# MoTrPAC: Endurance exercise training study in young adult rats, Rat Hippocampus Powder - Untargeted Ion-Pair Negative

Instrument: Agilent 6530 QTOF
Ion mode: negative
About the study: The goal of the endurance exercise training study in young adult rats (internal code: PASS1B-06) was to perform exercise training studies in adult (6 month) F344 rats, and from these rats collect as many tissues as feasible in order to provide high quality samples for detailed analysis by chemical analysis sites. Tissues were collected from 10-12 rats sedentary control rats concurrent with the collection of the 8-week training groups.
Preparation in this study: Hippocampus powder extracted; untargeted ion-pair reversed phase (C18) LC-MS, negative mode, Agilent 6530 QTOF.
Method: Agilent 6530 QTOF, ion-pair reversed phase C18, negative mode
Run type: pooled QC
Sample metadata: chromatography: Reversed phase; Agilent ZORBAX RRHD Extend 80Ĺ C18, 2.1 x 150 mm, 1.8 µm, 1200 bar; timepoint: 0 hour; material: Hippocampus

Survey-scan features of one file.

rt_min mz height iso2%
0.14 614.926 9.0e2 -
0.15 652.918 8.2e2 -
0.17 624.874 7.4e2 -
0.19 654.936 7.2e2 -
0.20 694.897 7.8e2 -
0.20 636.878 7.6e2 -
0.22 704.972 7.6e2 -
0.24 576.934 1.0e3 -
0.24 540.967 8.2e2 -
0.24 456.993 8.0e2 -
0.24 374.992 7.7e2 -
0.25 694.923 7.8e2 -
0.27 434.951 8.8e2 -
0.27 816.914 6.7e2 -
0.27 794.878 6.5e2 -
0.29 756.927 6.8e2 -
0.30 61.989 1.6e3 -
0.30 618.929 9.2e2 -
0.30 696.924 8.0e2 -
0.30 334.976 6.9e2 -
0.30 416.979 6.6e2 -
0.32 59.015 2.1e3 -
0.32 310.203 1.8e3 -
0.32 692.915 1.0e3 -
0.32 612.907 7.2e2 -
0.32 540.975 7.0e2 -
0.35 440.969 1.0e3 -
0.35 299.005 8.5e2 -
0.35 236.971 7.6e2 -
0.35 545.014 6.7e2 -
0.37 116.929 1.7e3 -
0.37 574.952 1.3e3 -
0.37 618.919 1.0e3 -
0.37 399.322 8.1e2 -
0.37 700.928 7.7e2 -
0.37 654.946 7.4e2 -
0.37 390.963 6.6e2 -
0.40 698.923 1.1e3 -
0.40 734.929 8.4e2 -
0.42 576.937 1.1e3 -
0.42 754.940 9.0e2 -
0.43 634.887 1.1e3 -
0.43 710.878 9.4e2 -
0.43 694.911 8.0e2 -
0.43 776.920 7.2e2 -
0.43 476.963 6.7e2 -
0.45 772.916 7.5e2 -
0.45 722.948 7.3e2 -
0.48 522.973 1.0e3 -
0.48 674.948 8.2e2 -
0.50 656.959 9.0e2 -
0.50 545.007 7.9e2 -
0.50 334.974 7.5e2 -
0.50 518.946 7.2e2 -
0.50 578.926 6.6e2 -
0.52 732.918 7.3e2 -
0.53 682.950 7.3e2 -
0.55 534.917 1.1e3 -
0.55 658.930 9.7e2 -
0.55 632.949 7.3e2 -
0.57 540.971 1.4e3 -
0.57 776.918 8.3e2 -
0.57 662.919 7.0e2 -
0.57 626.875 6.7e2 -
0.58 736.919 8.4e2 -
0.62 618.920 7.7e2 -
0.62 620.996 7.7e2 -
0.62 654.892 6.5e2 -
0.63 545.011 6.6e2 -
0.63 600.964 6.6e2 -
0.65 546.986 9.8e2 -
0.65 708.881 6.7e2 -
0.67 592.942 1.0e3 -
0.67 792.893 7.2e2 -
0.68 634.926 9.2e2 -
0.68 716.931 7.0e2 -
0.70 532.926 8.0e2 -
0.70 700.934 7.6e2 -
0.70 740.942 7.4e2 -
0.72 612.907 7.2e2 -
0.75 632.886 7.5e2 -
0.75 652.913 6.8e2 -
0.78 636.878 1.2e3 -
0.78 474.968 1.2e3 -
0.80 1038.933 8.1e2 -
0.80 572.938 6.8e2 -
0.80 710.883 6.6e2 -
0.82 456.993 8.5e2 -
0.82 678.945 6.6e2 -
0.83 592.939 1.4e3 -
0.83 604.973 6.9e2 -
0.83 612.896 6.7e2 -
0.85 616.919 1.5e3 -
0.85 634.883 9.6e2 -
0.85 476.960 9.3e2 -
0.85 692.914 9.2e2 -
0.85 734.912 7.6e2 -
0.87 158.939 8.7e2 -
0.87 440.970 8.4e2 -
0.87 756.942 8.2e2 -
0.88 217.004 1.2e3 -
0.88 716.889 6.8e2 -
0.90 658.940 1.3e3 -
0.90 558.963 1.0e3 -
0.90 416.980 1.0e3 -
0.90 618.923 9.8e2 -
0.90 700.926 8.4e2 -
0.90 758.920 6.7e2 -
0.92 722.946 6.6e2 -
0.93 381.009 7.3e2 -
0.95 610.905 1.2e3 -
1.00 480.986 2.4e3 -
1.00 478.985 2.4e3 -
1.02 560.987 2.6e3 -
1.02 658.965 2.2e3 -
1.02 1145.988 2.2e3 -
1.02 1137.993 1.9e3 -
1.02 743.067 1.8e3 -
1.02 640.941 1.6e3 -
1.02 1073.951 1.0e3 -
1.03 985.002 2.5e3 -
1.03 1002.949 2.0e3 -
1.03 1076.490 2.0e3 -
1.05 930.965 2.5e3 -
1.05 1181.461 2.2e3 -
1.05 1034.495 2.1e3 -
1.05 920.943 1.9e3 -
1.05 616.925 1.4e3 -
1.05 587.058 1.4e3 -
1.07 1013.043 2.4e3 -
1.07 712.903 2.3e3 -
1.07 993.493 2.1e3 -
1.07 931.040 2.1e3 -
1.08 1196.938 2.5e3 -
1.08 967.965 2.5e3 -
1.08 796.906 2.5e3 -
1.08 1058.887 2.4e3 -
1.08 951.992 2.4e3 -
1.08 1050.470 2.2e3 -
1.08 767.035 2.1e3 -
1.08 1065.944 2.1e3 -
1.08 1189.451 2.0e3 -
1.08 1099.459 2.0e3 -
1.08 892.883 2.0e3 -
1.08 697.066 1.9e3 -
1.08 801.120 1.9e3 -
1.08 918.975 1.8e3 -
1.08 473.108 1.8e3 -
1.08 1177.043 1.8e3 -
1.08 960.477 1.7e3 -
1.08 1044.914 1.7e3 -
1.08 1126.915 1.4e3 -
1.08 532.924 1.3e3 -
1.08 756.941 1.1e3 -
1.10 1095.045 2.6e3 -
1.10 981.096 2.4e3 -
1.10 899.096 2.4e3 -
1.10 1058.455 2.3e3 -
1.10 571.087 2.3e3 -
1.10 1079.070 2.2e3 -
1.10 719.115 2.0e3 -
1.10 1123.044 1.9e3 -
1.10 1041.049 1.8e3 -
1.10 1148.450 1.7e3 -
1.10 156.990 1.6e3 -
1.10 389.029 1.6e3 -
1.10 1149.482 1.5e3 -
1.10 1161.069 1.5e3 -
1.10 903.000 1.3e3 -
1.10 952.491 1.3e3 -
1.10 1010.471 1.3e3 -
1.10 959.048 1.2e3 -
1.12 849.039 2.4e3 -
1.12 142.020 2.3e3 -
1.12 669.061 2.2e3 -
1.12 585.980 2.2e3 -
1.12 1043.480 1.7e3 -
1.12 1111.022 1.7e3 -
1.12 781.933 1.6e3 -
1.12 985.505 1.5e3 -
1.13 1104.986 2.3e3 -
1.13 684.959 1.6e3 -
1.15 1136.979 2.5e3 -
1.15 1192.948 2.4e3 -
1.15 1103.989 2.1e3 -
1.15 1125.480 2.0e3 -
1.15 1114.944 1.7e3 -
1.17 552.992 2.3e3 -
1.17 1062.994 2.3e3 -
1.17 429.014 2.2e3 -
1.17 1063.981 2.1e3 -
1.17 1000.899 1.7e3 -
1.17 579.064 1.4e3 -
1.22 145.063 2.4e3 -
1.23 653.120 2.3e3 -
1.23 410.128 2.1e3 -
1.23 573.221 2.0e3 -
1.23 528.107 1.7e3 -
1.23 667.230 1.7e3 -
1.23 316.117 1.6e3 -
